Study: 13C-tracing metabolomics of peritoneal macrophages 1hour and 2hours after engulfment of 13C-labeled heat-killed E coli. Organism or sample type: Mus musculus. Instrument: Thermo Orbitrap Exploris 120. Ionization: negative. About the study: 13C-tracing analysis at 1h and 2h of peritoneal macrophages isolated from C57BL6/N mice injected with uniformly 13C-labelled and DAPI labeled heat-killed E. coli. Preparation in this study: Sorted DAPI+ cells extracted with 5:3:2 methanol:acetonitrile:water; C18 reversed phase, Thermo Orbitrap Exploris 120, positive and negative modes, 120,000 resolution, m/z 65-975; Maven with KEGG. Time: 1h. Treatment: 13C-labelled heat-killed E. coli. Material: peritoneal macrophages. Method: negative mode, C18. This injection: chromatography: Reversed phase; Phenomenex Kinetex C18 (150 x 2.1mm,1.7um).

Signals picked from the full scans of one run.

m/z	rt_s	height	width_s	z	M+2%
474.879	129	3.7e5	2	-	-
318.905	129	3.3e5	2	-	-
472.882	129	2.7e5	2	-	-
320.902	129	2.5e5	2	-	-
665.449	129	2.3e5	2	-	-
316.908	129	2.0e5	2	-	-
378.250	129	1.8e5	2	-	-
505.206	129	1.1e5	5	-	-
430.871	130	6.3e5	2	-	-
432.868	130	3.2e5	2	-	-
127.040	130	2.9e5	2	-	-
731.568	130	2.7e5	2	1	-
623.347	130	1.7e5	1	-	-
325.164	130	1.7e5	2	-	-
478.873	130	1.3e5	1	-	-
225.150	130	5.2e5	3	-	-
83.050	130	3.7e5	2	-	-
466.848	130	2.4e5	1	-	-
375.319	130	1.7e5	4	-	-
129.056	130	1.4e5	11	-	-
270.216	130	1.3e5	2	-	-
535.349	130	1.1e5	3	-	-
781.591	130	9.1e4	3	-	-
93.824	130	3.2e5	2	-	-
183.139	130	3.1e5	2	-	-
501.220	130	2.4e5	8	-	-
373.278	130	2.1e5	11	-	-
160.038	130	1.7e5	15	-	-
161.022	130	1.5e5	6	-	-
211.127	130	1.4e5	2	-	-
548.424	130	1.4e5	3	-	-
303.181	130	1.4e5	2	-	-
354.210	130	1.2e5	3	-	-
314.078	130	4.7e5	1	-	-
403.252	130	3.6e5	19	-	-
297.047	130	2.9e5	1	-	-
367.269	130	2.8e5	4	-	-
407.283	130	2.7e5	8	-	-
444.198	130	1.9e5	9	-	-
135.971	130	1.6e5	5	-	-
